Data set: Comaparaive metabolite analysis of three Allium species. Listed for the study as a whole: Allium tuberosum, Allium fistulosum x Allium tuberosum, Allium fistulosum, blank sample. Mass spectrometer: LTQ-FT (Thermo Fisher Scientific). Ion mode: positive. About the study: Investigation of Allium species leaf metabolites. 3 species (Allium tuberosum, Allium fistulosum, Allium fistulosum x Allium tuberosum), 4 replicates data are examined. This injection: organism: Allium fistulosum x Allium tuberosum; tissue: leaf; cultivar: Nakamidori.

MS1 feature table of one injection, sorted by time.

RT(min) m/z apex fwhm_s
0.23 309.004 7.7e4 15
0.23 265.954 7.1e4 31
0.23 812.977 1.5e4 15
0.28 235.182 3.4e4 10
0.35 267.951 4.9e4 12
0.47 309.995 6.7e4 7
0.47 236.185 5.1e4 12
0.50 609.314 2.1e4 28
0.57 811.377 3.3e4 22
0.60 821.911 1.4e4 34
0.62 553.597 5.9e4 38
0.62 553.932 2.4e4 37
0.64 265.954 8.6e4 22
0.64 267.951 8.1e4 37
0.64 811.388 4.4e4 21
0.64 313.992 3.0e4 53
0.64 311.992 2.8e4 35
0.64 547.937 2.6e4 13
0.64 415.199 2.5e4 7
0.64 810.483 1.8e4 18
0.64 553.253 1.6e4 9
0.64 415.449 1.6e4 25
0.69 376.039 8.2e4 13
0.74 816.971 2.0e4 18
0.79 380.033 3.5e4 41
0.82 829.876 1.5e4 31
0.84 610.296 4.6e4 18
0.84 811.377 3.4e4 9
0.89 310.002 4.7e4 10
0.91 309.993 2.2e4 10
0.99 814.973 1.7e4 34
1.01 609.313 2.3e4 15
1.04 811.378 3.0e4 18
1.18 376.039 9.4e4 26
1.21 265.954 7.2e4 24
1.21 553.931 1.9e4 38
1.21 553.255 1.7e4 9
1.21 547.937 1.5e4 51
1.23 821.408 1.8e4 34
1.26 818.969 1.4e4 97
1.28 267.951 6.1e4 13
1.28 380.033 3.3e4 19
1.35 816.972 1.8e4 25
1.35 821.408 1.5e4 51
1.38 309.994 3.4e4 32
1.45 571.330 2.0e4 34
1.67 265.954 6.5e4 18
1.67 269.948 1.3e4 21
1.70 641.272 2.2e4 138
1.72 1101.733 1.4e4 10
1.75 309.004 5.6e4 10
1.75 821.398 1.5e4 31
1.89 1124.651 1.6e4 35
1.94 311.002 6.7e4 25
1.94 309.994 5.5e4 16
1.99 811.379 4.4e4 116
1.99 313.992 2.9e4 70
1.99 541.283 2.5e4 12
1.99 821.901 2.1e4 21
1.99 810.295 1.6e4 29
1.99 811.877 1.6e4 40
1.99 811.343 1.5e4 9
1.99 984.316 1.3e4 40
1.99 810.974 1.3e4 28
2.04 265.954 6.6e4 6
2.06 267.952 4.3e4 6
2.16 376.039 8.8e4 18
2.16 311.001 7.3e4 26
2.26 814.974 2.0e4 15
2.28 265.954 7.2e4 10
2.28 235.183 4.0e4 6
2.28 380.033 3.7e4 43
2.33 609.314 2.2e4 9
2.36 816.971 2.5e4 7
2.38 265.954 9.4e4 10
2.38 309.005 9.0e4 7
2.38 307.997 5.4e4 31
2.38 309.994 5.0e4 25
2.38 547.937 2.1e4 26
2.38 269.948 2.0e4 32
2.38 821.408 1.9e4 112
2.41 267.952 5.2e4 13
2.46 376.038 6.3e4 9
2.53 553.931 3.6e4 7
2.53 313.992 3.3e4 47
2.53 834.411 2.4e4 12
2.53 309.990 2.4e4 16
2.53 415.449 2.1e4 10
2.53 571.330 2.0e4 4
2.53 810.474 1.9e4 26
2.53 480.985 1.9e4 12
2.53 810.321 1.8e4 9
2.53 1218.519 1.7e4 47
2.53 810.489 1.6e4 12
2.55 265.954 1.0e5 12
2.55 267.951 7.9e4 19
2.55 236.185 7.2e4 12
2.55 540.614 7.1e4 6
2.55 309.994 5.0e4 6
2.55 415.198 3.0e4 10
2.55 625.278 3.0e4 18
2.55 540.606 2.4e4 10
2.55 812.921 2.2e4 7
2.55 579.272 2.1e4 37
2.55 1220.568 1.6e4 18
2.55 1185.654 1.6e4 50
2.55 817.006 1.4e4 66
2.55 818.901 1.4e4 23
2.55 478.988 1.4e4 37
2.72 814.974 1.8e4 13
2.72 1115.022 1.4e4 16
2.72 1141.664 1.3e4 28
2.75 821.398 1.3e4 15
2.77 267.951 5.3e4 10
2.77 312.999 2.4e4 15
2.85 309.004 8.0e4 10
2.85 265.954 7.1e4 10
2.85 378.037 6.4e4 7
2.85 236.184 5.2e4 10
2.85 415.450 3.0e4 15
2.85 553.932 2.6e4 29
2.87 235.182 3.0e4 7
2.94 376.039 9.5e4 15
2.94 267.951 7.7e4 21
2.94 380.033 3.0e4 22
2.94 312.999 2.7e4 22
2.94 415.199 2.1e4 18
2.94 269.948 1.7e4 16
2.94 379.039 1.4e4 59
2.97 309.005 8.1e4 24
3.02 1140.669 1.8e4 10
3.02 811.889 1.4e4 6
3.09 821.902 1.6e4 34
3.09 307.993 1.5e4 25
3.17 821.398 1.3e4 29
3.26 236.184 5.2e4 10
3.26 380.033 3.5e4 16
3.26 816.972 2.2e4 10
3.39 265.954 7.2e4 16
3.41 235.182 4.1e4 16
3.41 1102.670 1.9e4 151
3.48 236.184 4.8e4 19
3.51 540.948 5.2e4 7
3.51 570.828 5.0e4 6
3.51 811.382 4.7e4 40
3.51 609.313 2.7e4 15
3.51 307.993 2.3e4 45
3.51 541.283 2.0e4 7
3.51 810.473 1.9e4 19
3.51 415.198 1.5e4 22
3.51 304.634 1.5e4 7
3.51 609.220 1.5e4 18
3.51 609.230 1.4e4 19
3.53 571.331 1.6e4 40
3.61 309.005 7.2e4 29
3.61 810.483 1.6e4 13
3.63 1080.224 1.6e4 40
3.73 236.184 5.6e4 23
3.73 553.254 1.6e4 59
3.73 829.876 1.3e4 31
3.75 265.954 8.1e4 16
3.75 612.292 2.3e4 160
3.75 816.972 2.2e4 18
3.75 810.294 1.3e4 38
3.78 1101.667 2.9e4 163
3.78 548.272 1.7e4 60
3.80 811.377 3.5e4 9
3.82 810.454 6.8e4 13
3.82 380.033 3.5e4 21
3.82 541.283 3.0e4 7
3.82 553.932 2.6e4 10
3.82 379.039 1.8e4 19
3.82 810.323 1.7e4 18
3.82 810.976 1.6e4 38
3.95 267.951 7.2e4 60
3.95 236.185 5.8e4 6
3.95 609.315 2.4e4 21
3.95 415.198 2.1e4 29
3.95 415.450 1.8e4 25
3.97 265.954 7.5e4 13
3.97 235.179 5.0e4 26
4.05 380.032 2.7e4 10
4.09 984.317 1.5e4 76
4.22 821.397 1.6e4 18
4.24 307.994 2.1e4 12
4.27 610.296 5.5e4 24
4.27 811.376 3.0e4 18
4.27 609.313 2.3e4 7
4.27 821.912 1.8e4 18
4.29 235.182 3.6e4 6
4.39 610.276 9.8e4 12
4.39 311.002 6.8e4 10
4.39 267.952 4.4e4 9
4.41 309.993 3.0e4 25
4.44 811.388 2.9e4 15
4.44 816.972 1.9e4 18
4.44 311.998 1.9e4 10
4.44 821.410 1.8e4 133
4.46 380.033 3.4e4 32
4.54 376.039 9.6e4 18
